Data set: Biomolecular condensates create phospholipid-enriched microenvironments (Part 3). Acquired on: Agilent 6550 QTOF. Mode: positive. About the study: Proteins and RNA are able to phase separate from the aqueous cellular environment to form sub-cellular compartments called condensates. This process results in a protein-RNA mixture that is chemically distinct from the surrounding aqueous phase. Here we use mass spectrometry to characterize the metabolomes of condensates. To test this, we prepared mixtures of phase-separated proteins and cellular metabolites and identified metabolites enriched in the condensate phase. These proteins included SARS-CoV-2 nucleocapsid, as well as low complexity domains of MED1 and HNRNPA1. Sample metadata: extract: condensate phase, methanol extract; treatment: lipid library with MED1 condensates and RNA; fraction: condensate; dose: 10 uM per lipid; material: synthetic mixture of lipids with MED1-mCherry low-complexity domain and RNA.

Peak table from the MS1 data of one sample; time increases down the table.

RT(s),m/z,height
1029,370.257,7.1e3
1029,271.201,3.8e3
1030,341.279,7.0e3
1030,285.242,5.4e3
1030,225.147,3.9e3
1031,257.075,5.1e3
1031,427.353,2.8e3
1032,369.309,5.2e3
1032,645.499,3.7e3
1032,414.285,3.4e3
1032,247.139,3.4e3
1032,1031.152,3.3e3
1032,296.207,3.3e3
1032,343.292,3.2e3
1032,399.354,2.8e3
1033,665.151,3.0e3
1034,387.284,3.1e3
1034,359.251,2.8e3
1034,169.087,2.6e3
1035,371.319,6.3e3
1035,102.055,4.1e3
1035,273.180,3.2e3
1035,1018.118,3.1e3
1035,331.042,2.8e3
1035,219.138,2.6e3
1035,287.227,2.5e3
1036,333.172,8.3e3
1036,311.193,5.3e3
1036,341.308,3.4e3
1036,325.273,3.2e3
1036,372.319,3.0e3
1036,401.301,2.7e3
1037,299.240,5.8e3
1037,413.335,4.4e3
1037,715.490,3.6e3
1037,357.310,3.2e3
1037,373.270,2.8e3
1037,450.341,2.6e3
1037,342.300,2.6e3
1037,253.180,2.3e3
1038,352.232,2.3e4
1038,269.248,7.9e3
1038,301.238,2.9e3
1038,331.222,2.5e3
1038,427.284,2.2e3
1038,353.304,2.2e3
1038,260.185,2.2e3
1038,145.099,2.1e3
1038,250.184,2.0e3
1038,661.085,1.9e3
1038,443.382,1.5e3
1039,638.101,4.6e3
1039,392.289,2.4e3
1039,328.282,2.4e3
1039,276.158,2.2e3
1039,190.107,1.9e3
1039,350.243,1.8e3
1040,327.256,6.1e3
1040,249.221,3.1e3
1040,415.316,2.6e3
1040,227.128,2.1e3
1040,242.219,1.8e3
1040,124.085,1.8e3
1041,682.064,8.5e3
1041,327.260,6.6e3
1041,660.082,6.2e3
1041,286.239,2.8e3
1041,384.342,2.1e3
1041,457.361,1.9e3
1041,292.919,1.9e3
1041,415.352,1.7e3
1042,365.996,5.9e3
1042,455.384,2.4e3
1042,996.136,2.4e3
1042,308.223,2.3e3
1042,88.076,2.0e3
1042,427.315,1.9e3
1042,197.118,1.9e3
1042,228.203,1.6e3
1043,368.995,1.2e4
1043,225.132,6.1e3
1043,328.214,3.2e3
1043,137.060,2.5e3
1043,111.090,2.3e3
1043,734.976,2.2e3
1043,756.958,2.1e3
1043,1010.172,1.6e3
1044,748.010,7.9e3
1044,1040.100,3.5e3
1044,712.994,2.6e3
1044,317.191,2.0e3
1044,270.250,1.7e3
1045,473.265,1.1e4
1045,704.046,1.1e4
1045,259.192,2.8e3
1045,683.067,2.6e3
1045,153.091,2.5e3
1045,377.266,2.2e3
1045,265.214,2.0e3
1045,183.102,2.0e3
1045,239.089,1.9e3
1046,344.014,1.1e4
1046,726.028,1.1e4
1046,324.002,4.6e3
1046,306.208,2.4e3
1046,356.308,2.3e3
1046,427.386,1.9e3
1046,691.011,1.9e3
1046,409.271,1.9e3
1046,469.400,1.8e3
1046,220.933,1.8e3
1047,317.057,5.8e3
1047,387.978,3.8e3
1047,383.357,2.3e3
1047,508.946,2.3e3
1047,224.209,2.2e3
1047,211.134,1.9e3
1047,319.188,1.6e3
1048,369.313,4.4e3
1048,139.095,3.1e3
1048,421.328,2.5e3
1048,343.185,2.4e3
1048,254.176,2.0e3
1048,770.994,2.0e3
1048,397.374,2.0e3
1048,250.182,1.8e3
1048,343.258,5.1e3
1048,727.031,3.0e3
1048,369.996,2.9e3
1048,371.196,2.5e3
1048,127.085,2.1e3
1048,231.159,2.0e3
1048,354.282,2.0e3
1048,323.256,1.9e3
1048,181.084,1.8e3
1048,1084.062,1.7e3
1050,307.224,5.2e3
1050,307.300,3.6e3
1050,357.310,3.0e3
1050,280.162,2.8e3
1050,253.179,2.8e3
1050,1062.081,2.6e3
1050,272.222,2.5e3
1050,139.120,2.3e3
1050,266.213,2.3e3
1050,308.226,2.1e3
1050,343.289,3.0e3
1050,300.251,2.4e3
1050,429.322,1.8e3
1050,401.263,1.8e3
1050,611.922,1.7e3
1050,202.144,1.6e3
1052,302.020,6.6e3
1052,769.992,5.0e3
1052,195.102,3.9e3
1052,355.329,2.8e3
1052,1053.134,2.3e3
1052,401.210,2.0e3
1052,467.420,1.5e3
1052,390.977,6.9e3
1052,197.118,2.3e3
1052,281.209,2.3e3
1052,339.326,1.9e3
1053,471.977,3.5e3
1053,296.107,2.5e3
1053,427.291,1.6e3
1053,210.963,1.5e3
1054,529.925,3.2e3
1054,413.372,2.7e3
1054,199.097,2.1e3
1054,163.040,1.8e3
1055,507.943,1.0e4
1055,225.130,4.9e3
1055,365.264,2.5e3
1055,391.977,2.2e3
1055,411.392,2.1e3
1055,521.960,1.7e3
1056,301.239,3.3e3
1056,225.110,3.0e3
1056,363.286,2.9e3
1056,229.144,2.7e3
1056,749.013,2.4e3
1056,297.207,2.1e3
1056,183.101,1.9e3
1056,214.188,1.7e3
1056,197.080,1.5e3
1057,353.304,2.6e3
1057,211.171,2.0e3
1057,228.203,1.9e3
1057,317.942,1.7e3
1057,377.265,1.7e3
1058,333.178,5.1e3
1058,243.165,2.2e3
1058,347.292,2.1e3
1058,1075.116,1.9e3
1058,335.290,1.8e3
1058,401.337,1.8e3
1059,372.313,2.5e3
1059,369.341,2.3e3
1059,265.214,2.1e3
1059,453.405,1.5e3
1060,331.152,2.0e3
1061,365.136,3.1e3
1061,395.255,2.7e3
1061,276.158,2.0e3
1061,239.200,2.0e3
1061,279.268,1.6e3
1062,353.262,3.6e3
1062,397.160,2.8e3
1062,339.290,2.1e3
1062,201.112,1.9e3
1062,224.209,1.9e3
1062,658.922,1.8e3
1062,111.091,1.8e3
1062,270.250,1.6e3
1063,280.197,2.7e3
1063,231.161,1.8e3
1064,133.097,2.0e4
1064,148.116,7.0e3
1064,373.307,2.2e3
1064,155.076,2.1e3
1064,266.212,1.9e3
1064,379.281,1.9e3
1064,345.277,1.6e3
1065,311.203,5.0e3
1065,183.138,2.0e3
1065,292.232,1.8e3
1066,312.227,3.8e3
1066,361.048,3.7e3
1066,339.039,2.4e3
1066,217.107,2.2e3
1066,662.937,2.1e3
1066,253.216,2.1e3
1066,383.030,1.8e3
1066,111.081,1.7e3
1067,307.224,6.2e3
1067,327.291,3.5e3
1067,762.046,2.8e3
1067,265.253,2.4e3
1067,303.157,2.4e3
1067,421.305,2.3e3
1067,294.952,2.2e3
1067,409.271,2.0e3
1068,235.131,5.6e3
1068,250.183,2.0e3
1069,169.093,3.9e3
1069,255.122,3.2e3
1069,382.942,2.6e3
1069,323.255,2.5e3
1069,429.328,2.5e3
1069,372.318,2.0e3
1070,360.047,1.7e4
1070,128.953,8.1e3
1070,381.165,6.2e3
1070,167.079,6.0e3
1070,331.261,2.2e3
1070,675.121,2.0e3
1070,219.175,2.0e3
1071,339.067,7.1e3
1071,341.279,6.0e3
1071,254.983,4.9e3
1071,292.960,4.1e3
1071,243.937,3.7e3
1071,341.243,3.3e3
1071,259.190,2.7e3
1071,731.096,2.4e3
1071,344.207,2.4e3
1071,260.185,2.3e3
1071,559.048,2.0e3
1072,695.099,2.0e4
1072,251.127,5.1e3
1072,271.199,4.0e3
1072,323.007,3.6e3
1072,257.182,2.7e3
1072,349.060,2.2e3
1072,267.231,2.0e3
1072,155.078,1.9e3
1072,318.087,1.4e3
1073,284.994,1.4e4
1073,305.246,3.9e3
1073,193.085,2.4e3
1073,139.121,2.2e3
1073,254.935,1.7e3
1074,739.062,1.4e4
1074,153.064,7.6e3
1074,366.998,7.0e3
1074,449.000,5.6e3
1074,598.955,4.2e3
1074,326.938,3.0e3
1074,784.029,2.5e3
1074,468.971,2.3e3
1074,246.171,2.1e3
1074,230.176,2.1e3
1074,87.982,2.0e3
1074,272.224,1.8e3
1074,163.041,1.7e3
1074,189.087,1.6e3
1075,283.225,7.4e3
1075,62.981,7.1e3
1075,263.198,5.8e3
1075,316.161,5.7e3
1075,265.142,5.6e3
1075,106.997,2.9e3
1075,157.087,2.1e3
1075,183.101,2.0e3
1075,197.080,1.9e3
1076,433.005,1.7e4
1076,463.029,8.1e3
1076,457.042,5.5e3
1076,281.137,4.2e3
1076,343.292,3.4e3
1076,349.233,3.1e3
1076,149.000,2.8e3
1076,363.323,1.8e3
1076,259.017,1.7e3
1076,338.342,1.7e3
1077,226.988,2.3e4
1077,187.999,1.7e4
1077,140.959,1.7e4
1077,159.001,1.2e4
1077,395.042,8.0e3
1077,477.045,4.0e3
1077,531.003,3.0e3
1077,297.206,2.4e3
1077,202.991,2.4e3
1077,172.980,2.3e3
1077,171.103,1.9e3
1078,485.011,8.6e3
1078,144.985,5.6e3
1078,299.240,4.9e3
1078,289.142,3.3e3
1078,314.272,2.7e3
1078,680.905,2.5e3
1078,394.300,2.1e3
1078,210.115,1.5e3
1079,299.163,2.1e4
1079,241.004,2.0e4
1079,479.024,7.6e3
1079,333.240,2.9e3
1079,280.200,2.4e3
1079,464.889,2.3e3
1079,386.969,2.2e3
1079,345.276,2.1e3
1079,317.192,2.1e3
1079,247.131,1.9e3
1079,361.021,1.6e3
1080,515.008,6.1e3
1080,696.101,5.5e3
1080,352.005,4.9e3
1080,189.000,3.8e3
1080,295.152,3.3e3
1080,434.009,2.9e3
1080,266.915,2.9e3
1080,329.277,2.8e3
1080,259.193,2.4e3
1080,383.355,2.2e3
1080,317.206,2.2e3
1080,401.340,2.1e3
1080,139.093,2.0e3
1080,211.173,1.8e3
1080,347.292,1.6e3
1081,403.008,2.5e4
1081,373.060,1.9e4
1081,783.026,8.5e3
1081,184.967,8.0e3
1081,300.939,3.9e3
1081,228.984,3.8e3
1081,382.886,3.3e3
1081,212.175,2.6e3
1081,182.970,2.4e3
1081,227.127,2.2e3
1081,241.106,2.0e3
1081,331.261,1.8e3
1082,425.288,2.2e4
1082,105.996,1.3e4
1082,501.006,7.0e3
1082,177.014,5.8e3
1082,300.885,5.6e3
1082,576.974,4.8e3
1082,302.147,3.2e3
1082,65.018,3.0e3
1082,259.165,2.3e3
1082,583.009,2.2e3
1082,345.202,2.0e3
1082,155.075,1.7e3
1083,404.923,4.5e3
1083,319.224,3.3e3
1083,319.261,3.1e3
1083,421.304,2.0e3
1083,355.252,1.7e3
1083,279.269,1.7e3
1084,244.934,1.2e4
1084,120.987,7.9e3
1084,154.975,7.0e3
1084,140.069,7.0e3
1084,333.167,5.5e3
1084,300.167,4.8e3
1084,336.078,2.8e3
1084,343.228,2.7e3
1084,253.179,2.3e3
